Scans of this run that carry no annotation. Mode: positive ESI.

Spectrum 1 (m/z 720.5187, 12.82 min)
#M/Z|Relative
450.1331|4
476.2301|36
494.1219|51
522.7004|7
546.1184|7
561.8744|5
577.2849|10
594.1337|8
598.3782|8
598.9658|29
600.6223|6
622.9047|15
635.9518|4
642.3596|7
676.3212|9
678.0829|19
682.0457|5
688.3795|6
701.2028|5
702.1945|100
703.2567|9
711.0340|5

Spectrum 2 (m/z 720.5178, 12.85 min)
#M/Z|Relative
303.0309|8
315.1233|7
335.2170|10
349.9450|7
449.9600|8
476.2834|51
493.4487|10
494.1751|14
495.8824|10
589.9597|10
598.8980|45
604.3602|7
606.0712|13
610.1553|12
661.1335|13
673.8168|16
677.8419|19
683.8368|8
684.8524|7
689.8795|12
693.6236|9
702.1818|100

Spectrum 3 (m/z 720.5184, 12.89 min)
#M/Z|Relative
319.3654|6
390.9642|10
450.3086|4
459.1200|4
465.9899|5
476.2047|49
494.0632|18
521.7951|4
558.1366|4
584.1368|8
585.1972|4
598.9234|11
599.9184|6
657.4984|11
658.2947|4
661.2556|9
671.2048|5
674.2097|24
675.7094|3
688.1266|4
702.1924|100
702.8527|8

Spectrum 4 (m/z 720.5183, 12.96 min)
#M/Z|Relative
394.0411|6
476.1703|51
494.2201|42
501.5549|4
562.0856|9
566.3270|15
574.8101|11
583.9752|10
590.0461|6
598.9427|17
610.7267|10
642.2512|7
651.4189|14
651.9732|15
673.6882|15
676.0535|4
678.0394|5
683.4240|7
684.3063|6
688.2219|7
701.5140|5
702.2415|100

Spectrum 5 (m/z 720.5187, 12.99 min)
#M/Z|Relative
350.3770|6
403.7510|14
430.8727|7
450.1289|8
468.2381|13
476.2097|97
494.2027|55
496.0403|16
562.3920|9
579.0421|8
594.2144|7
598.8878|85
605.4581|10
636.2500|7
673.5219|16
674.0948|46
677.4754|24
678.6287|7
684.0798|17
701.9785|100
702.6035|68
718.8775|7

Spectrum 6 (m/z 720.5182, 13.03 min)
#M/Z|Relative
412.3708|6
437.7783|8
476.2019|66
480.2086|7
493.5372|9
494.2717|74
509.3207|14
545.6812|12
562.1127|24
598.7176|39
599.9502|6
622.2924|6
642.4697|7
674.0479|39
678.2841|6
683.9267|34
684.7013|8
688.1161|7
692.3646|8
701.6893|26
702.3518|100
703.0398|6

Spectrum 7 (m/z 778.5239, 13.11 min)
#M/Z|Relative
339.0915|5
371.7919|4
564.8868|3
575.3034|25
577.2059|3
592.5003|7
593.3753|100
595.2465|5
621.8053|4
623.0085|8
637.1940|18
649.0621|9
667.9991|6
678.9167|5
719.1611|6
721.3582|3
736.2108|4
742.1973|11
746.1414|4
759.9523|42
760.8141|12
768.2004|3

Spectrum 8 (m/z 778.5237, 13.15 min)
#M/Z|Relative
567.3309|7
575.2562|19
592.7593|14
593.4205|100
595.5658|10
610.1957|6
619.0905|13
622.6160|4
637.1453|16
643.8683|5
661.2215|17
667.0529|7
678.9445|13
696.3781|4
709.8525|8
719.0729|10
720.3593|5
731.6768|4
735.0366|5
749.6590|6
759.9816|51
760.7148|4

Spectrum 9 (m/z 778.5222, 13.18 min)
#M/Z|Relative
311.2107|4
313.3708|3
339.2839|4
496.3764|4
552.1964|3
568.0403|3
575.2256|35
593.3727|100
594.8853|3
608.3650|3
637.4227|23
648.8013|5
650.0873|7
654.5010|3
678.9202|10
679.5339|5
715.1683|4
722.2090|3
735.4579|5
741.6987|3
759.8067|20
760.3176|16

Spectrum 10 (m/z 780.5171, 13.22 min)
#M/Z|Relative
311.1833|21
339.7002|14
595.4288|35
613.0324|16
620.1090|12
621.2175|36
627.1825|11
638.5690|29
639.2462|78
663.2762|11
668.9700|12
670.0461|11
680.9739|19
698.7950|16
718.8141|35
721.2757|19
734.1989|19
744.0093|13
744.5916|14
761.9695|100
762.9260|58
768.2331|29

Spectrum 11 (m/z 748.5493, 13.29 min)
#M/Z|Relative
283.0484|3
338.7762|3
356.6989|4
432.8260|3
492.7922|7
495.2386|4
496.4194|3
506.9567|3
512.2110|4
546.0743|10
562.6508|6
607.3500|12
613.0743|7
648.7293|5
651.2838|5
682.3694|4
688.5353|4
701.7688|5
704.3683|3
714.0359|3
729.8093|40
730.4760|100

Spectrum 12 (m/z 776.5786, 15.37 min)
#M/Z|Relative
281.1642|3
354.9166|10
370.6909|4
444.7694|3
445.2877|2
494.2763|5
525.3365|3
546.2435|2
591.2493|22
617.3760|2
635.3472|21
676.6557|3
720.5865|2
730.0470|3
731.1732|3
740.5564|12
758.1785|100

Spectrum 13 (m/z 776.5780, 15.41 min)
#M/Z|Relative
354.9539|3
371.0504|4
428.6871|5
436.2926|3
494.2050|3
502.8589|5
504.2165|7
552.2391|5
591.1953|26
593.3029|5
617.4363|4
634.8616|5
635.4465|21
655.0682|3
698.7799|3
715.6927|4
717.1224|2
740.2166|9
757.9991|100
758.5416|63

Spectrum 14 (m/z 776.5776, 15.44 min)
#M/Z|Relative
339.1726|2
370.9907|2
428.8590|6
444.8793|3
502.4621|8
503.0176|5
521.8834|2
535.3161|2
591.2151|30
617.2512|3
617.9072|5
635.0759|10
656.8295|3
658.0566|4
664.4089|2
679.3754|2
740.0985|3
740.6147|4
758.1224|100
758.6512|16

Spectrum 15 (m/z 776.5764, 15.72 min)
#M/Z|Relative
221.1472|2
266.8775|2
281.0301|4
354.8806|2
370.7584|8
478.2706|2
494.1382|2
502.3223|3
502.9228|9
518.8222|3
591.3011|22
635.1590|12
677.3412|2
717.2419|2
740.2520|5
758.0964|100
758.6011|33
759.2314|3

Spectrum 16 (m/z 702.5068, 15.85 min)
#M/Z|Relative
281.0078|9
355.1189|10
364.1903|16
370.9055|40
428.8190|47
430.9048|9
445.0032|23
448.1626|12
476.1472|14
519.0209|16
522.3095|16
603.4216|15
613.2961|8
631.9468|9
636.8423|25
652.5298|100
655.9455|12
666.7567|22
671.4543|11
684.4163|40
685.2401|12
690.0720|58

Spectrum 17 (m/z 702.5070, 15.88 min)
#M/Z|Relative
354.8505|17
370.9026|43
418.2323|17
428.7699|18
445.0022|21
448.1328|39
466.4176|10
476.3150|53
478.3056|12
494.2191|26
503.8060|10
572.3124|13
581.0762|12
585.0388|11
636.5588|12
642.9918|23
652.7126|100
666.1791|18
666.7012|27
683.3798|16
684.6699|41
690.2087|11

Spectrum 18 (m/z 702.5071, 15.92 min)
#M/Z|Relative
272.0031|20
280.9578|20
290.9792|20
370.9154|21
428.8389|34
436.7892|16
445.0412|56
445.9192|14
448.1999|72
466.1903|43
476.2883|87
494.2336|76
535.0728|18
561.3882|24
579.1216|16
611.5093|15
652.1768|17
652.7327|100
656.0056|38
683.6870|47
684.4652|66
688.0337|15

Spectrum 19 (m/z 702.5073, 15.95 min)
#M/Z|Relative
354.9402|28
428.9101|90
448.2091|85
466.2110|23
473.0355|13
476.3071|67
487.2123|14
494.3102|37
503.0987|29
518.9803|32
519.6686|22
589.7101|26
606.6182|27
609.2179|15
636.9094|25
639.0031|28
652.5300|15
656.0087|44
657.2837|19
666.6138|27
683.6323|100
689.8981|53

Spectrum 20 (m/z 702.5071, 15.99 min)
#M/Z|Relative
356.7982|15
428.8823|33
436.3251|15
446.9060|15
448.1894|53
466.3470|31
476.1462|100
494.2674|46
503.1855|11
573.6087|13
582.3690|12
589.8568|26
641.8433|15
643.2472|21
652.8748|15
667.1876|15
679.2839|12
681.4914|13
683.3930|57
684.1631|49
689.7354|39
690.4504|46

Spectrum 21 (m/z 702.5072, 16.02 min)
#M/Z|Relative
325.0836|24
428.8907|38
444.7733|22
448.1805|94
452.4011|34
466.2808|58
476.2425|100
494.0918|65
503.1649|22
519.3705|33
561.4545|33
575.2154|14
643.0052|50
643.5822|19
652.6635|21
656.0046|35
658.9854|22
666.6685|35
679.2793|16
683.2789|64
684.2131|43
684.9379|29

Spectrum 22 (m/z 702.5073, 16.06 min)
#M/Z|Relative
236.9205|14
252.7351|14
298.8604|14
370.8159|31
396.4543|16
428.8240|38
445.0060|24
448.1718|19
466.2648|79
476.2469|58
494.1287|100
519.4187|18
534.9628|14
548.2612|23
561.4542|17
569.2421|18
643.1810|36
658.8652|28
666.2991|23
683.4146|33
684.2693|56
685.0518|23

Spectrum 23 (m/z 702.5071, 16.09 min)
#M/Z|Relative
223.0106|9
296.7935|20
340.9379|32
370.8429|19
428.9332|19
444.8427|12
448.2101|100
466.0800|34
476.3323|60
496.3634|10
519.2588|19
566.0947|11
569.4117|10
584.8620|10
642.2832|18
642.9216|11
653.1104|25
655.9200|36
666.0418|25
683.7133|23
684.5261|39
685.2495|15

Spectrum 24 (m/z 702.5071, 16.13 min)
#M/Z|Relative
320.3311|16
355.0818|29
370.9225|14
428.7720|42
444.7682|35
448.1899|46
466.1602|57
476.1944|81
483.5771|12
494.1176|31
519.1706|12
544.1351|15
545.3251|15
561.2654|20
637.8961|15
647.5068|16
653.0361|17
666.3255|47
683.0493|44
683.5679|75
684.2309|100
690.4308|22

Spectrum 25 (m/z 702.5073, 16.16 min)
#M/Z|Relative
357.2974|18
379.3442|36
428.9767|48
445.1183|27
447.6632|13
448.2151|100
466.0739|80
476.0154|61
494.3052|32
502.5585|24
519.0682|44
519.7094|21
555.2816|13
561.3746|17
573.6637|15
599.2291|16
653.1048|14
655.9650|43
667.0414|20
684.3944|28
684.9239|36
689.8416|21

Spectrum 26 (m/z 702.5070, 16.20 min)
#M/Z|Relative
389.0363|16
399.0642|21
428.8788|39
444.6987|34
446.6629|14
448.1700|100
466.2200|39
476.1423|58
494.0172|48
519.2379|23
542.6113|16
575.0153|26
640.5411|15
656.9019|27
665.8632|18
666.6226|27
671.6937|15
683.7996|55
684.7679|54
685.7953|15
690.1380|37
691.2065|15

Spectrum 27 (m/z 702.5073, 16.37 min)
#M/Z|Relative
386.3228|32
404.1961|12
406.6963|12
428.9305|66
444.9696|15
447.1538|29
448.1604|100
466.1870|57
476.1039|91
494.3447|97
638.1317|25
643.2739|23
652.7830|41
655.9274|41
662.5210|24
665.4653|13
666.6833|17
669.6162|12
683.3212|50
684.5420|13
685.2494|34
689.4988|42

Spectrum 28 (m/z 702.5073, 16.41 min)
#M/Z|Relative
311.0804|14
364.1738|17
416.2820|11
448.2193|100
460.5044|12
466.2549|44
475.8249|15
476.3547|70
494.1572|56
502.6512|11
503.7925|12
519.5220|27
561.0869|16
562.2808|11
568.9660|12
573.3279|16
580.0090|16
643.2069|22
652.9432|36
664.2473|15
683.5634|95
684.3032|38

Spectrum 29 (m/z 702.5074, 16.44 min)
#M/Z|Relative
280.7713|17
370.6631|11
374.4633|11
428.9519|23
444.7892|21
445.8976|15
448.0821|86
450.2985|21
466.2061|67
476.2664|100
494.1064|46
501.7341|14
566.9610|10
634.7805|11
639.3228|14
641.9995|13
659.0768|17
666.6659|16
683.4612|45
684.0340|16
684.6112|31
690.0744|28

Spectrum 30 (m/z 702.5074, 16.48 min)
#M/Z|Relative
315.3094|17
338.7933|11
371.1602|30
438.3040|20
444.6836|13
448.1761|82
466.2586|57
476.2560|87
494.1851|100
503.0405|32
544.5502|27
559.9824|21
572.5661|16
589.2892|11
637.6191|12
643.3166|14
655.8473|36
671.3267|12
683.4116|55
684.2600|39
684.8183|12
689.6534|14

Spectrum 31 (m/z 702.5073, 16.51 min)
#M/Z|Relative
340.6901|16
369.2881|13
370.8778|16
380.1672|15
428.8452|41
448.2477|85
450.2891|15
466.2222|80
474.3343|24
476.1183|100
477.9917|13
490.3444|17
491.8180|15
492.3755|21
493.9784|71
494.4933|31
615.4260|15
640.4822|15
643.4952|13
652.8561|36
683.5668|45
684.4669|69

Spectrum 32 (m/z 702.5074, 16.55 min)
#M/Z|Relative
283.3305|7
312.8661|7
340.9275|7
412.8371|6
428.9914|14
446.2112|9
448.2677|64
450.0075|12
466.1675|31
474.2594|13
476.2581|100
492.4097|6
494.2537|41
503.8288|10
519.3087|22
558.2088|7
607.8384|7
643.0765|9
652.7261|7
657.3265|7
683.4780|35
684.3982|29

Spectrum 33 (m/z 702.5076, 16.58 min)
#M/Z|Relative
420.1833|12
429.1673|15
446.0729|17
447.0240|28
448.1577|99
450.2155|26
466.0792|52
474.1328|21
476.1333|100
492.0199|36
494.3018|48
520.1962|16
546.5383|10
572.4683|13
577.3110|15
588.2449|9
607.9947|15
668.9506|11
683.4223|52
684.3823|33
685.0002|18
690.0786|16

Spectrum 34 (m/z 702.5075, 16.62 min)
#M/Z|Relative
339.2586|14
370.8231|18
428.9499|27
435.3547|12
438.2069|16
447.0816|13
448.0508|71
450.3800|47
462.0700|18
466.1454|67
474.1861|35
476.2590|98
494.2284|87
504.0926|19
572.2064|17
573.3259|20
612.1579|17
643.2943|42
659.3411|13
683.4318|100
684.0964|34
684.7663|16

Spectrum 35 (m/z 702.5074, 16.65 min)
#M/Z|Relative
255.0887|14
424.2419|13
428.9120|27
446.3398|14
447.3521|18
448.2502|96
450.2526|29
466.2484|42
468.3347|17
474.2179|26
476.0309|57
494.2113|100
503.1841|20
519.4828|29
520.9509|15
563.7049|13
641.8984|19
665.9481|12
666.5410|16
683.7211|47
684.5618|61
685.3976|28

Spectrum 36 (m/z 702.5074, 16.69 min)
#M/Z|Relative
339.2047|12
447.1736|58
448.2251|100
450.3008|23
466.1924|97
468.1670|15
474.1164|36
476.1548|47
492.2429|33
494.2048|71
517.5347|15
519.2455|34
520.5878|10
562.6979|12
567.2144|10
585.3460|11
642.5592|21
658.6683|18
666.5546|15
683.3251|55
684.0762|60
684.5875|33

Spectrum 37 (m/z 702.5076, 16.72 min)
#M/Z|Relative
370.8763|15
428.9960|16
438.2124|11
444.7634|22
447.3147|20
448.1372|100
450.1806|34
466.2535|34
474.4742|30
476.1846|90
492.1302|25
494.1036|31
561.0440|16
573.8024|12
639.0462|16
641.6631|12
642.8809|14
657.0966|10
658.5291|12
683.3829|26
684.1846|66
684.8397|14

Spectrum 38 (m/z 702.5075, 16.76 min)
#M/Z|Relative
371.0759|25
422.1629|14
428.9392|37
444.9337|22
447.1042|36
448.1450|100
450.2357|46
466.2287|37
474.1947|37
476.1913|61
492.1322|73
519.1937|47
536.8718|13
556.4850|24
601.6298|17
638.4944|19
643.2842|53
655.6125|14
666.0638|21
683.4568|74
684.2244|75
685.1342|78

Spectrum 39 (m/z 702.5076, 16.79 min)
#M/Z|Relative
281.3012|13
444.9113|28
447.1009|39
448.1395|91
450.1870|33
466.2331|64
474.2663|22
476.1635|73
492.1444|21
494.2741|67
519.2415|70
545.7863|18
561.4227|15
631.1203|16
643.2381|17
653.8662|15
656.0061|48
666.6382|35
670.4966|16
682.9142|17
683.5710|25
684.3489|100

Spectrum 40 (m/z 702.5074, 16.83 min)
#M/Z|Relative
357.1711|15
364.0828|19
370.8347|14
448.1328|26
450.1313|38
465.8972|20
474.2061|22
476.1174|100
492.2520|18
494.0611|62
519.1078|42
560.8653|17
608.1499|19
643.1628|50
643.6638|18
652.7887|20
655.6956|15
670.0806|15
681.8453|14
683.4612|33
684.4089|30
685.1932|29

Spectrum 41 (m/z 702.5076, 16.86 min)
#M/Z|Relative
340.9614|14
436.0810|10
444.9281|21
447.0223|21
448.1706|40
450.0436|9
468.1838|18
474.0333|35
476.1406|37
492.1839|12
494.0956|24
519.3242|31
522.1616|8
569.1824|10
584.0071|9
585.4677|10
638.6013|21
642.3409|9
643.3102|86
666.0099|17
683.4735|100
684.3400|24

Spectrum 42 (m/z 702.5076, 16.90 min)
#M/Z|Relative
339.2498|13
370.6724|7
428.9894|16
444.7951|13
446.1973|12
448.1875|31
450.2706|21
466.0851|24
474.1261|31
476.0743|53
494.2847|13
519.3609|19
590.3807|7
638.1329|7
641.6094|7
642.7277|22
643.2303|100
652.7923|9
683.4541|41
684.4078|26
685.2944|15
693.0618|16

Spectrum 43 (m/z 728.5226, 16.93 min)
#M/Z|Relative
361.2343|26
421.3732|17
468.6873|19
474.2545|100
476.2615|96
479.0552|22
480.1575|14
492.1377|69
494.1489|47
520.0949|18
533.2178|15
587.1097|46
598.3199|34
599.3859|41
607.2500|12
641.0421|12
667.3731|11
682.2363|13
696.5449|11
709.6229|25
710.4183|45
711.3843|12

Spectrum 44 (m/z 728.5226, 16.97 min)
#M/Z|Relative
283.2439|15
361.4197|45
439.0331|9
448.2497|14
459.3194|18
474.1639|98
476.1499|100
486.7244|13
492.0836|58
493.7199|15
494.3514|55
520.2656|39
545.3221|14
587.1878|49
598.5312|10
599.3526|19
628.8632|18
669.2029|20
682.3629|26
684.6205|18
707.8112|20
710.7133|10

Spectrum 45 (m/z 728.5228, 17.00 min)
#M/Z|Relative
361.2115|24
419.0473|16
446.2533|9
448.2034|17
466.2017|17
474.1049|25
476.3380|100
492.2821|80
494.1886|33
500.4878|12
502.2477|13
520.0025|40
545.3501|29
562.3265|13
587.2087|54
598.4603|72
601.2372|15
616.3607|11
669.1737|77
684.9558|9
710.4002|28
711.2797|9

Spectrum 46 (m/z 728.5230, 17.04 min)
#M/Z|Relative
339.2329|16
361.1310|26
403.1674|15
448.1761|25
466.2113|25
474.1617|63
475.7362|15
476.2801|57
489.2540|19
492.2073|77
494.3172|79
502.2438|22
504.4763|23
520.3601|19
545.3120|16
562.2809|31
586.9974|100
668.9821|23
669.5266|18
681.9313|25
691.5990|15
710.1112|62

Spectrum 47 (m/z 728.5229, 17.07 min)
#M/Z|Relative
361.4021|65
393.2048|19
419.2512|15
429.1261|27
443.1454|16
448.0859|27
474.1586|87
476.1843|100
492.1492|72
494.1985|49
502.2807|27
545.2852|34
562.0604|20
586.8576|34
587.4929|53
598.3482|13
669.2898|26
681.3003|14
681.9940|20
693.0684|14
709.5117|27
710.4036|30

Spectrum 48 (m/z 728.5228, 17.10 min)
#M/Z|Relative
240.7956|12
448.3895|12
450.3301|11
474.1966|100
476.2464|85
492.1253|71
494.3419|48
500.2827|20
502.4017|12
520.0715|36
545.3762|16
562.0238|37
584.3747|12
587.0520|46
598.4704|23
599.5323|18
621.1503|15
667.5398|13
669.1342|50
682.0311|22
709.9171|15
710.4588|47

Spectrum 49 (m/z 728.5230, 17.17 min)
#M/Z|Relative
355.0318|12
361.3086|45
474.1019|58
476.2016|100
492.3581|40
494.1150|58
520.1642|16
521.3730|12
543.0026|14
545.2239|25
562.0614|19
574.7014|17
586.7800|15
587.3981|38
598.5097|30
641.1487|22
642.2888|22
667.2115|18
669.2409|48
684.4685|22
709.9230|41
726.5782|12

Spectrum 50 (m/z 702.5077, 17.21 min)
#M/Z|Relative
334.1649|10
339.2838|8
428.8764|7
448.0785|7
450.2440|74
465.8752|27
468.0744|19
474.1574|100
478.4092|17
492.1722|80
494.2979|22
501.2820|12
519.2490|28
545.2016|10
576.5734|15
643.1746|31
643.7286|15
652.2032|9
666.1686|9
683.4085|86
684.2657|65
685.1857|15

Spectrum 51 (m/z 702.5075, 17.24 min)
#M/Z|Relative
237.1734|12
338.9641|8
355.0396|13
364.2875|12
428.7507|8
450.1982|59
460.5338|27
463.8815|7
468.2156|32
474.2060|99
476.1585|23
478.0894|8
492.2957|100
494.1751|14
519.3423|22
603.3121|9
639.2070|8
643.2682|81
657.5779|7
683.4833|58
684.4095|70
685.1817|8

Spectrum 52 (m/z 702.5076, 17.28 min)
#M/Z|Relative
227.2783|12
321.0296|8
367.2900|9
428.9028|25
444.8693|10
450.2300|71
465.9546|16
468.1170|14
474.2448|64
478.1709|20
492.2365|58
519.1525|36
546.1110|9
556.1460|14
614.0786|14
637.3906|8
639.0340|11
643.1244|64
682.7881|14
683.4664|100
684.6003|87
693.3806|8

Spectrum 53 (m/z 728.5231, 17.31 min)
#M/Z|Relative
283.2991|11
362.3039|12
450.0740|28
474.1672|50
476.1212|100
488.0659|19
491.7451|10
492.2784|55
494.2635|44
502.5068|18
504.2499|9
545.1843|11
586.4290|13
587.1953|37
587.8165|11
625.4137|9
654.2405|9
664.2186|22
668.2761|20
682.0657|9
686.0507|15
710.0980|11

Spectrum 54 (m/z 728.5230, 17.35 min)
#M/Z|Relative
361.3716|37
364.3229|11
390.9020|15
428.8727|7
450.2928|13
468.2459|13
474.1385|58
476.2290|100
492.1492|95
494.2748|19
500.4365|20
520.0526|9
522.2129|8
545.4074|19
585.2578|8
586.6157|15
587.2974|66
599.6700|7
615.5323|9
669.2366|18
709.3317|7
710.5988|12

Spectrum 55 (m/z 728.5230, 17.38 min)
#M/Z|Relative
362.1541|10
429.1691|12
448.4454|10
450.0323|14
466.3648|10
468.1221|9
474.0842|88
476.3000|100
492.0924|79
493.8271|11
494.3300|24
500.0355|17
504.2411|10
518.2776|9
545.3162|14
586.2590|28
587.0458|32
599.7629|10
668.4150|34
682.2435|13
695.4120|10
696.4365|15

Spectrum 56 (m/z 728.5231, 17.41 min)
#M/Z|Relative
446.0803|6
470.0781|5
474.0631|64
476.1636|100
492.2047|67
494.2499|17
500.3943|5
518.4911|5
545.2225|19
562.0416|5
586.1346|7
587.1251|30
587.8458|5
589.4275|6
598.5982|10
599.4141|7
668.2462|9
669.2494|12
678.6429|8
692.2791|6
697.5148|12
705.6606|6

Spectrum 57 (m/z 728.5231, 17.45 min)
#M/Z|Relative
283.1508|15
365.2226|8
393.3374|8
448.3309|6
450.3015|6
474.2583|100
476.1241|100
478.2656|6
490.1058|8
492.0206|91
494.1330|57
545.2533|19
562.0481|10
586.2837|12
587.2328|30
668.1219|12
669.1160|30
671.3679|6
705.4547|9
710.2119|13
711.1770|6
719.2531|11

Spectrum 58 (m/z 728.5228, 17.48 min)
#M/Z|Relative
361.2649|11
428.1203|7
467.9855|9
471.8370|7
474.1946|100
476.0977|98
481.8644|8
492.0905|73
494.1633|42
500.1029|20
504.3284|7
518.5702|8
545.2945|15
586.4127|5
587.1580|37
668.2141|5
669.2461|24
682.2502|12
684.7367|5
692.5862|18
710.0856|11
711.3367|9

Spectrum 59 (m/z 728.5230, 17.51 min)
#M/Z|Relative
339.1041|30
448.1429|10
468.2064|14
474.1038|76
475.7031|21
476.2809|89
481.7661|9
492.0235|100
494.0549|77
545.3311|43
561.9777|13
587.3313|37
598.5065|8
614.2982|10
664.2169|14
669.3746|24
685.2307|10
686.0663|8
698.0630|10
708.8420|14
710.3379|21
711.0051|10

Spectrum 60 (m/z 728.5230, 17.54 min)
#M/Z|Relative
361.2650|7
446.4673|5
450.3055|6
464.3168|5
474.1457|79
476.2183|100
481.9195|5
492.0424|39
494.1413|34
499.8383|8
517.9415|14
545.3710|30
587.2801|23
598.4879|10
599.1232|5
668.0995|13
669.1507|9
675.7717|16
685.1923|5
697.4485|5
709.3939|7
710.5493|15

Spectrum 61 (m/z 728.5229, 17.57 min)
#M/Z|Relative
361.0884|17
391.9956|8
416.9209|9
446.2151|8
474.2524|65
476.1228|100
491.5167|19
492.0441|59
494.1375|56
518.2113|7
545.1998|23
587.2821|11
593.1365|8
598.7010|7
600.3279|6
601.7582|9
636.0980|8
664.2635|10
669.1272|19
681.0485|9
685.3329|8
710.6551|14

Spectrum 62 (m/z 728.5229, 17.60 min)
#M/Z|Relative
351.4073|10
361.2514|7
464.2354|9
474.2145|84
476.1991|100
491.7393|11
492.3067|57
493.6627|15
494.2005|42
500.2385|20
544.6355|7
545.3816|16
567.9851|7
586.1746|10
587.2776|16
628.1575|9
641.0759|9
669.1257|29
697.9328|7
705.2149|12
709.4431|8
710.0087|8

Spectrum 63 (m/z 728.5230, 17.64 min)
#M/Z|Relative
349.7941|7
450.3010|13
474.0945|77
476.1191|100
478.1768|8
490.1407|7
492.1480|71
493.7753|22
494.3502|16
500.0991|10
502.3290|6
512.3710|7
544.7362|11
545.3449|29
562.0412|6
585.9965|12
587.0850|22
629.8634|6
669.2442|23
685.4078|10
704.9399|17
710.1867|21

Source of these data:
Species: Homo sapiens
Preparation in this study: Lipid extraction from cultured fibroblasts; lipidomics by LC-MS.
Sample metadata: genotype: PEX11 knockdown; material: fibroblast cells; treatment: mock infection
Data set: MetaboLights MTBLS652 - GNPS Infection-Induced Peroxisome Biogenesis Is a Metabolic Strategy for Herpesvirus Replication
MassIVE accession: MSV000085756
